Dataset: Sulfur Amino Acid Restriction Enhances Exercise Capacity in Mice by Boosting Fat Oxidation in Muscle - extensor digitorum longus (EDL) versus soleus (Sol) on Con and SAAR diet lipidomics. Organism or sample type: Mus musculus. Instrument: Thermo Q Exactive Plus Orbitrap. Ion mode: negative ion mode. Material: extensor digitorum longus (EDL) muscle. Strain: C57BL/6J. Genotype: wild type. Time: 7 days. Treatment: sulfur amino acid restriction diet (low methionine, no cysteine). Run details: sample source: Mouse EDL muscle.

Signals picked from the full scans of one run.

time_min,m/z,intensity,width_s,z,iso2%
17.52,708.653,2.1e7,8,1,13
17.52,684.609,1.6e6,10,1,38
17.52,648.630,1.2e6,8,1,9
17.52,919.725,1.1e6,13,1,-
17.54,759.627,4.1e7,168,1,-
17.54,743.632,2.1e7,173,1,-
17.54,724.667,1.4e6,170,-,-
17.54,711.627,1.3e6,10,1,13
17.59,740.661,3.0e6,176,-,-
17.59,683.584,2.3e6,10,1,8
17.63,945.741,2.1e6,14,1,-
17.63,451.453,2.1e6,10,1,6
17.66,739.658,6.3e6,173,-,-
17.77,971.756,2.1e6,13,1,-
17.82,822.440,1.2e7,11,1,11
17.82,723.663,3.0e6,170,-,-
17.82,722.669,1.8e6,10,-,-
17.82,825.414,1.3e6,10,1,11
17.94,465.468,2.5e6,15,1,7
17.98,947.756,2.2e6,11,1,23
18.05,973.772,2.3e6,11,1,23
18.24,479.484,1.4e6,11,1,-
18.33,853.445,1.6e6,10,1,12
18.36,850.472,9.0e6,13,1,12
18.47,493.499,1.9e6,15,1,7
18.59,665.501,1.1e6,8,1,17
18.61,793.615,1.5e6,7,-,-
18.63,794.622,3.5e6,11,1,15
18.80,878.503,6.5e6,11,1,14
18.98,521.530,1.3e6,15,1,-
19.22,906.534,3.7e6,11,1,15
19.40,887.691,1.9e6,11,1,47
19.40,549.562,1.2e6,28,1,8
19.49,913.707,2.7e6,11,1,47
19.59,863.691,1.1e6,8,1,44
19.63,934.565,1.2e6,11,1,19
19.68,889.707,2.7e6,10,1,46
19.80,915.722,3.3e6,11,1,47
19.89,939.722,1.1e6,10,1,58
19.98,891.722,2.1e6,11,1,44
20.10,917.738,3.1e6,13,1,51
20.33,893.738,1.4e6,10,1,45
20.42,919.753,2.2e6,13,1,51
